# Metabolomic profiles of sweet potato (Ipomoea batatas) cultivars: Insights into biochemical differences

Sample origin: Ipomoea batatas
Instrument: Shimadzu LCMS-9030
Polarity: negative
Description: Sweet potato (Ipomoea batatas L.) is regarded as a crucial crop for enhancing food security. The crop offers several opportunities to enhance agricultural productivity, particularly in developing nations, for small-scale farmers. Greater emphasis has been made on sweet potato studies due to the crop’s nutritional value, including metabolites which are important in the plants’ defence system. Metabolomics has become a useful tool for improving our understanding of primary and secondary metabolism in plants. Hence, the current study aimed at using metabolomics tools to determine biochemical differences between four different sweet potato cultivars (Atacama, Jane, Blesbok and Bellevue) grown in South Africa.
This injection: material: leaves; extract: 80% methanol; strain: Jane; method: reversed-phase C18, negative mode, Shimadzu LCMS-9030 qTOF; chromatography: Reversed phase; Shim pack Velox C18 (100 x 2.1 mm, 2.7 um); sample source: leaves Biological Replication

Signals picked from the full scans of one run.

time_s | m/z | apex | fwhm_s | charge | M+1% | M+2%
511 | 281.1809 | 1.7e3 | 1 | - | - | -
512 | 423.9740 | 1.1e3 | 1 | - | - | -
513 | 424.3636 | 1.5e3 | 2 | - | - | -
513 | 736.4934 | 1.2e3 | 24 | - | - | -
513 | 450.4182 | 1.2e3 | 1 | - | - | -
513 | 281.1803 | 1.9e3 | 1 | - | - | -
514 | 281.1846 | 2.5e3 | 3 | - | - | -
514 | 485.2832 | 1.1e3 | 10 | - | - | -
514 | 281.2488 | 1.4e3 | 10 | - | - | -
514 | 423.3614 | 1.2e3 | 5 | - | - | -
514 | 316.9480 | 1.1e3 | 7 | - | - | -
514 | 470.1984 | 2.1e3 | 8 | - | - | -
514 | 385.1928 | 1.1e3 | 6 | - | - | -
515 | 450.4051 | 1.4e3 | 2 | - | - | -
515 | 836.5680 | 1.1e3 | 7 | - | - | -
515 | 549.1942 | 2.6e3 | 9 | - | - | -
515 | 650.4596 | 3.3e3 | 4 | 1 | 62 | 23
515 | 402.1643 | 2.4e3 | 6 | - | - | -
515 | 431.1956 | 2.2e3 | 9 | 1 | 27 | 40
515 | 585.2437 | 2.0e3 | 11 | - | - | -
515 | 507.2264 | 1.3e3 | 11 | 1 | 43 | -
515 | 248.9608 | 1.3e3 | 6 | - | - | -
516 | 653.2309 | 1.2e3 | 8 | - | - | -
516 | 404.1618 | 1.1e3 | 5 | - | - | -
516 | 130.9438 | 2.2e3 | 44 | - | - | -
516 | 518.2600 | 2.9e3 | 12 | - | - | -
516 | 874.5266 | 2.7e3 | 18 | - | - | -
516 | 449.5215 | 1.2e3 | 4 | - | - | -
517 | 412.1929 | 2.5e3 | 9 | - | - | -
517 | 840.4958 | 1.2e3 | 16 | - | - | -
517 | 281.1877 | 2.3e3 | 4 | - | - | -
518 | 450.4028 | 1.1e3 | 3 | - | - | -
518 | 450.3854 | 2.1e3 | 1 | - | - | -
519 | 509.2898 | 1.5e3 | 7 | - | - | -
524 | 968.3913 | 1.7e3 | 10 | - | - | -
524 | 281.1774 | 1.5e3 | 2 | - | - | -
524 | 766.5284 | 1.3e3 | 7 | - | - | -
524 | 764.5283 | 1.2e3 | 11 | - | - | -
524 | 964.3947 | 3.8e3 | 10 | - | - | -
524 | 960.3990 | 1.6e3 | 9 | - | - | -
524 | 966.3929 | 3.3e3 | 10 | - | - | -
524 | 480.3103 | 2.8e3 | 10 | - | - | -
525 | 962.3971 | 3.0e3 | 10 | - | - | -
525 | 998.3733 | 1.9e3 | 7 | - | - | -
527 | 515.3542 | 1.6e3 | 5 | 1 | 43 | -
529 | 449.4019 | 2.9e3 | 1 | - | - | -
529 | 449.4120 | 1.1e3 | 3 | - | - | -
533 | 821.5444 | 1.4e3 | 10 | - | - | -
534 | 341.3068 | 1.5e3 | 5 | - | - | -
537 | 516.2823 | 1.9e3 | 15 | - | - | -
538 | 709.3374 | 3.1e3 | 12 | 1 | 47 | -
539 | 476.2873 | 2.4e3 | 12 | - | - | -
542 | 531.2430 | 2.8e3 | 5 | 1 | 40 | -
543 | 467.2942 | 1.5e3 | 7 | - | - | -
544 | 517.2941 | 2.5e3 | 8 | - | - | -
546 | 536.3891 | 1.8e3 | 131 | - | - | -
546 | 461.3280 | 1.5e3 | 5 | - | - | -
551 | 535.3865 | 4.1e3 | 146 | - | - | -
553 | 458.3364 | 1.7e3 | 6 | - | - | -
559 | 610.3979 | 1.3e3 | 9 | - | - | -
559 | 611.3928 | 1.4e3 | 8 | - | - | -
560 | 609.3943 | 3.1e3 | 6 | - | - | -
561 | 620.4261 | 3.2e3 | 9 | - | - | -
563 | 831.5050 | 1.9e3 | 38 | - | - | -
563 | 661.2773 | 4.3e3 | 107 | - | - | -
563 | 915.6027 | 1.0e3 | 5 | - | - | -
564 | 961.6122 | 1.4e3 | 10 | 1 | 56 | -
565 | 423.3104 | 1.5e3 | 6 | 1 | 35 | -
567 | 832.5079 | 1.2e3 | 18 | - | - | -
571 | 756.5284 | 3.1e3 | 6 | 1 | 55 | -
571 | 710.5237 | 1.4e3 | 5 | - | - | -
572 | 746.5001 | 1.7e3 | 5 | - | - | -
573 | 413.3064 | 2.0e3 | 6 | - | - | -
573 | 598.3978 | 1.3e3 | 6 | - | - | -
574 | 979.5658 | 1.6e3 | 6 | - | - | -
574 | 599.3932 | 1.6e3 | 7 | - | - | -
574 | 980.5701 | 1.1e3 | 6 | - | - | -
575 | 597.3941 | 3.6e3 | 7 | - | - | -
576 | 662.2808 | 1.4e3 | 64 | - | - | -
576 | 620.4261 | 1.4e3 | 8 | - | - | -
577 | 609.3944 | 1.9e3 | 6 | 1 | 37 | -
580 | 458.3753 | 1.6e3 | 48 | - | - | -
580 | 411.2214 | 1.2e3 | 5 | - | - | -
582 | 834.5233 | 1.3e3 | 34 | - | - | -
585 | 776.5551 | 1.4e3 | 10 | 1 | 50 | -
586 | 457.3726 | 4.3e3 | 79 | - | - | -
586 | 549.4022 | 1.9e3 | 105 | - | - | -
587 | 833.5197 | 2.6e3 | 37 | - | - | -
591 | 633.4383 | 1.3e3 | 5 | - | - | -
595 | 478.3027 | 1.4e3 | 11 | - | - | -
595 | 451.2837 | 3.7e3 | 16 | - | - | -
596 | 787.5033 | 1.4e3 | 5 | - | - | -
597 | 477.2994 | 4.2e3 | 13 | - | - | -
598 | 787.6153 | 2.8e3 | 15 | 1 | 37 | -
600 | 439.3224 | 1.7e3 | 6 | 1 | 40 | -
600 | 825.5903 | 1.4e3 | 12 | - | - | -
601 | 900.6054 | 1.0e3 | 8 | - | - | -
601 | 920.5689 | 1.6e3 | 12 | 1 | 49 | -
602 | 824.5887 | 3.4e3 | 15 | - | - | -
602 | 919.5666 | 4.2e3 | 11 | - | - | -
602 | 823.5922 | 3.4e3 | 17 | - | - | -
603 | 614.4109 | 1.6e3 | 9 | - | - | -
603 | 675.3587 | 1.5e3 | 8 | - | - | -
604 | 621.5780 | 1.1e3 | 3 | - | - | -
608 | 112.9852 | 1.4e3 | 110 | - | - | -
608 | 973.5541 | 3.8e3 | 7 | 1 | 55 | 24
608 | 937.5827 | 1.1e3 | 6 | - | - | -
610 | 936.5795 | 2.7e3 | 8 | - | - | -
610 | 982.7493 | 1.2e3 | 2 | 1 | 52 | -
612 | 586.3317 | 3.1e3 | 8 | - | - | -
612 | 981.7569 | 1.6e3 | 2 | - | - | -
613 | 587.3303 | 1.7e3 | 9 | - | - | -
614 | 621.3072 | 1.1e3 | 10 | - | - | -
616 | 459.3490 | 2.6e3 | 6 | 1 | 43 | -
616 | 446.3771 | 2.2e3 | 8 | - | - | -
616 | 860.6490 | 2.9e3 | 20 | - | - | -
616 | 814.6437 | 1.7e3 | 18 | - | - | -
617 | 850.6194 | 2.1e3 | 17 | 1 | 56 | -
617 | 433.3459 | 3.1e3 | 19 | - | - | -
618 | 946.5953 | 1.3e3 | 19 | - | - | -
618 | 758.7065 | 2.2e3 | 1 | - | - | -
618 | 815.6470 | 1.1e3 | 12 | - | - | -
619 | 852.6199 | 1.1e3 | 16 | - | - | -
620 | 759.6978 | 1.5e3 | 3 | - | - | -
620 | 761.5530 | 1.8e3 | 14 | - | - | -
620 | 808.5365 | 2.3e3 | 14 | - | - | -
621 | 809.5394 | 1.3e3 | 12 | - | - | -
621 | 775.5346 | 2.4e3 | 13 | 1 | 56 | -
621 | 830.4747 | 2.2e3 | 13 | - | - | -
621 | 847.4972 | 1.3e3 | 11 | - | - | -
621 | 810.5158 | 2.8e3 | 14 | 1 | 48 | -
621 | 759.7134 | 1.9e3 | 3 | - | - | -
622 | 846.4949 | 4.1e3 | 12 | - | - | -
622 | 861.6527 | 1.5e3 | 18 | - | - | -
622 | 842.4956 | 1.2e3 | 13 | - | - | -
622 | 812.4635 | 2.2e3 | 15 | 1 | 64 | -
622 | 831.4804 | 1.5e3 | 13 | - | - | -
623 | 816.5022 | 1.2e3 | 13 | - | - | -
624 | 759.7329 | 1.1e3 | 7 | - | - | -
624 | 752.5189 | 1.5e3 | 13 | - | - | -
627 | 758.6902 | 1.4e3 | 4 | - | - | -
628 | 759.6993 | 1.6e3 | 1 | - | - | -
630 | 734.4782 | 1.6e3 | 19 | - | - | -
632 | 817.5103 | 1.2e3 | 8 | - | - | -
632 | 415.3225 | 1.4e3 | 6 | - | - | -
632 | 767.5318 | 1.0e3 | 13 | - | - | -
635 | 809.4993 | 1.4e3 | 8 | - | - | -
636 | 811.5112 | 1.2e3 | 2 | - | - | -
638 | 858.6325 | 1.2e3 | 12 | - | - | -
642 | 713.5166 | 1.2e3 | 5 | - | - | -
643 | 789.5174 | 2.6e3 | 9 | - | - | -
644 | 790.5214 | 1.5e3 | 7 | - | - | -
645 | 311.2019 | 1.8e3 | 124 | - | - | -
649 | 987.6284 | 1.6e3 | 10 | - | - | -
649 | 441.3382 | 2.3e3 | 8 | - | - | -
650 | 415.3225 | 1.1e3 | 4 | - | - | -
655 | 784.5596 | 2.4e3 | 7 | - | - | -
656 | 785.5629 | 1.4e3 | 7 | - | - | -
656 | 383.3535 | 4.1e3 | 7 | 1 | 28 | -
656 | 671.4666 | 1.6e3 | 20 | - | - | -
657 | 774.5310 | 1.3e3 | 6 | - | - | -
658 | 738.5540 | 1.1e3 | 8 | - | - | -
661 | 984.6007 | 1.1e3 | 8 | - | - | -
663 | 983.5972 | 2.1e3 | 9 | - | - | -
663 | 760.5591 | 1.4e3 | 11 | - | - | -
664 | 742.5487 | 2.0e3 | 7 | - | - | -
666 | 441.3379 | 3.3e3 | 8 | - | - | -
669 | 442.3414 | 1.3e3 | 8 | - | - | -
676 | 134.8942 | 1.8e3 | 11 | - | - | -
688 | 174.9559 | 2.8e3 | 19 | - | - | -
688 | 170.8331 | 1.9e3 | 7 | - | - | -
688 | 168.8358 | 1.1e3 | 9 | - | - | -
689 | 172.8305 | 1.3e3 | 9 | - | - | -
692 | 160.8417 | 1.6e3 | 9 | - | - | -
693 | 162.8388 | 2.0e3 | 7 | - | - | -
697 | 221.9467 | 1.7e3 | 18 | - | - | -
698 | 211.9177 | 1.2e3 | 9 | - | - | -
698 | 170.8705 | 1.2e3 | 12 | - | - | -
699 | 320.8861 | 1.9e3 | 25 | - | - | -
699 | 472.8339 | 1.4e3 | 21 | - | - | -
700 | 466.8174 | 1.1e3 | 17 | - | - | -
701 | 338.8699 | 2.3e3 | 8 | - | - | -
702 | 322.8796 | 2.7e3 | 18 | - | - | -
703 | 408.7905 | 1.3e3 | 11 | - | - | -
703 | 316.8016 | 1.4e3 | 17 | - | - | -
703 | 352.8538 | 1.2e3 | 14 | - | - | -
703 | 404.8468 | 1.1e3 | 22 | - | - | -
703 | 376.8513 | 1.4e3 | 20 | - | - | -
704 | 312.8520 | 1.6e3 | 18 | - | - | -
704 | 258.9160 | 1.8e3 | 37 | - | - | -
704 | 334.8639 | 1.1e3 | 13 | - | - | -
704 | 406.8605 | 1.1e3 | 19 | - | - | -
704 | 492.7715 | 1.7e3 | 18 | - | - | -
705 | 414.7551 | 1.4e3 | 16 | - | - | -
705 | 498.7845 | 1.5e3 | 16 | - | - | -
705 | 102.9482 | 1.6e3 | 21 | - | - | -
705 | 338.8682 | 2.3e3 | 10 | - | - | -
705 | 470.8263 | 1.5e3 | 11 | - | - | -
706 | 554.7201 | 2.4e3 | 15 | - | - | -
706 | 335.8622 | 1.2e3 | 15 | - | - | -
706 | 484.8030 | 1.6e3 | 14 | - | - | -
706 | 340.8357 | 2.6e3 | 24 | - | - | -
706 | 252.8295 | 1.2e3 | 16 | - | - | -
707 | 134.8649 | 1.6e3 | 25 | - | - | -
707 | 326.8303 | 3.2e3 | 19 | - | - | -
707 | 386.8418 | 3.2e3 | 23 | - | - | -
707 | 410.8042 | 2.5e3 | 18 | - | - | -
707 | 456.7560 | 1.5e3 | 17 | - | - | -
707 | 262.8584 | 2.0e3 | 19 | - | - | -
707 | 396.7888 | 1.9e3 | 14 | - | - | -
708 | 424.7840 | 3.1e3 | 17 | - | - | -
708 | 180.8994 | 2.6e3 | 28 | - | - | -
708 | 502.7619 | 1.2e3 | 7 | - | - | -
709 | 307.8568 | 2.9e3 | 35 | - | - | -
709 | 300.8325 | 1.4e3 | 17 | - | - | -
709 | 298.8350 | 2.9e3 | 20 | - | - | -
710 | 342.8201 | 2.2e3 | 13 | - | - | -
710 | 328.8293 | 1.6e3 | 15 | - | - | -
710 | 306.8682 | 1.4e3 | 19 | - | - | -
710 | 476.7761 | 1.5e3 | 19 | - | - | -
710 | 264.8743 | 1.5e3 | 20 | - | - | -
710 | 310.8633 | 1.4e3 | 23 | - | - | -
711 | 132.8675 | 1.5e3 | 26 | - | - | -
711 | 207.9290 | 1.1e3 | 3 | - | - | -
712 | 342.8207 | 1.8e3 | 9 | - | - | -
714 | 196.8873 | 2.3e3 | 30 | - | - | -
714 | 136.9093 | 1.6e3 | 7 | - | - | -
717 | 424.8187 | 1.3e3 | 17 | - | - | -
719 | 240.9105 | 1.2e3 | 20 | - | - | -
